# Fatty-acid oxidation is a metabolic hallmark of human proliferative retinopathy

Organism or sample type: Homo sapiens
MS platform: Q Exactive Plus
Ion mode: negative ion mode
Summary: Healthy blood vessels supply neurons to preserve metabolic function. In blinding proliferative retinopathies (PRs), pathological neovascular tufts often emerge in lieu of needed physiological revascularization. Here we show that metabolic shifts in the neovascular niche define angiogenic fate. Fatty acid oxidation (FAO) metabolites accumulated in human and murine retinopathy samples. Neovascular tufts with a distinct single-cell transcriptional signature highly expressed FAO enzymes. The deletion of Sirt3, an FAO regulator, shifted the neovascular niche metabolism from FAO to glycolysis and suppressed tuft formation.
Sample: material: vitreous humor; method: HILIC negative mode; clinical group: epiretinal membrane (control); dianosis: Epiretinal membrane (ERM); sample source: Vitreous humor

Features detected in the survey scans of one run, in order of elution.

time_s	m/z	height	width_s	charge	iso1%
21	86.000	9.3e5	2	-	-
21	100.934	1.3e6	1	-	-
21	119.017	1.1e6	1	-	-
21	127.001	8.5e5	1	1	3
21	112.986	2.0e5	6	-	-
21	116.935	1.9e5	2	-	-
21	134.973	1.5e5	6	-	-
21	255.233	1.5e6	6	1	17
21	283.264	1.3e6	3	1	18
21	274.060	4.3e5	5	-	-
21	158.912	2.5e5	29	-	-
21	117.001	1.6e5	11	-	-
21	175.035	3.7e5	2	-	-
21	96.009	2.5e5	11	-	-
21	141.001	2.2e5	2	-	-
21	75.009	2.1e5	7	-	-
21	227.202	1.7e5	17	-	-
21	207.059	1.6e5	12	-	-
22	127.001	7.1e5	1	-	-
22	233.047	3.0e5	43	-	-
22	148.989	2.5e5	15	-	-
22	95.980	2.1e5	43	1	14
22	194.940	2.1e5	15	-	-
22	100.934	1.6e6	3	-	-
22	119.017	1.4e6	21	-	-
22	176.984	7.6e5	44	-	-
22	116.929	2.4e5	12	-	-
22	162.968	1.8e5	9	-	-
22	124.012	1.7e5	8	-	-
22	130.944	6.5e5	4	-	-
22	77.970	2.3e5	16	-	-
22	175.034	1.5e5	3	-	-
23	212.058	1.7e5	3	-	-
23	78.967	1.5e5	1	-	-
23	109.996	5.2e5	21	-	-
24	170.960	1.8e5	33	-	-
25	127.001	8.1e5	3	-	-
25	192.070	2.0e5	40	-	-
25	212.084	8.9e5	30	1	11
25	261.057	3.1e5	41	-	-
25	163.113	2.7e5	43	-	-
25	190.999	2.0e5	5	-	-
26	100.934	1.5e6	3	-	-
26	89.024	1.8e6	8	-	-
27	100.934	1.7e6	2	-	-
27	257.046	4.7e5	75	-	-
27	202.986	3.1e5	45	-	-
28	146.966	6.2e5	7	-	-
28	141.001	2.2e5	7	-	-
28	190.992	1.5e5	3	-	-
28	132.996	1.8e5	9	-	-
29	127.001	8.8e5	4	-	-
30	212.089	3.9e5	45	-	-
30	89.024	1.8e6	5	-	-
30	110.993	3.9e5	18	-	-
30	138.020	1.6e5	35	-	-
30	211.010	2.8e5	44	-	-
30	101.934	2.1e5	12	-	-
31	212.092	2.0e5	19	-	-
31	254.020	1.5e5	6	-	-
32	233.924	1.7e5	14	-	-
32	175.037	3.6e5	11	-	-
32	202.055	2.4e5	19	-	-
32	141.001	2.3e5	5	-	-
32	212.095	1.4e5	4	-	-
32	182.979	3.0e5	45	-	-
32	208.935	2.1e5	35	-	-
32	100.934	1.5e6	6	-	-
32	271.086	1.3e6	62	-	-
32	127.001	9.2e5	2	-	-
32	130.944	6.3e5	7	-	-
32	175.036	3.8e5	14	-	-
32	215.005	2.7e5	43	-	-
33	351.094	5.6e5	43	-	-
33	383.120	2.9e5	21	-	-
34	141.022	1.7e5	5	-	-
34	212.086	9.8e5	30	1	10
34	232.925	8.4e5	40	-	-
34	215.033	2.5e5	41	-	-
35	90.986	1.7e6	3	-	-
35	171.139	1.6e5	8	-	-
35	121.030	2.6e5	31	-	-
35	289.073	1.8e5	34	-	-
35	146.966	5.8e5	24	-	-
36	127.001	8.7e5	1	-	-
36	286.050	1.5e5	4	-	-
36	173.958	1.0e6	60	-	-
36	312.987	2.2e5	36	-	-
36	100.934	1.6e6	7	-	-
36	286.105	1.8e5	3	-	-
36	174.955	6.5e5	59	-	-
36	287.044	2.2e5	17	-	-
37	127.001	9.1e5	4	1	4
37	299.063	8.4e5	45	-	-
37	130.087	2.1e5	37	-	-
38	196.994	3.5e5	59	-	-
39	175.050	3.7e5	7	-	-
39	156.944	2.7e5	45	-	-
39	198.966	2.4e5	41	-	-
39	212.095	1.6e5	3	-	-
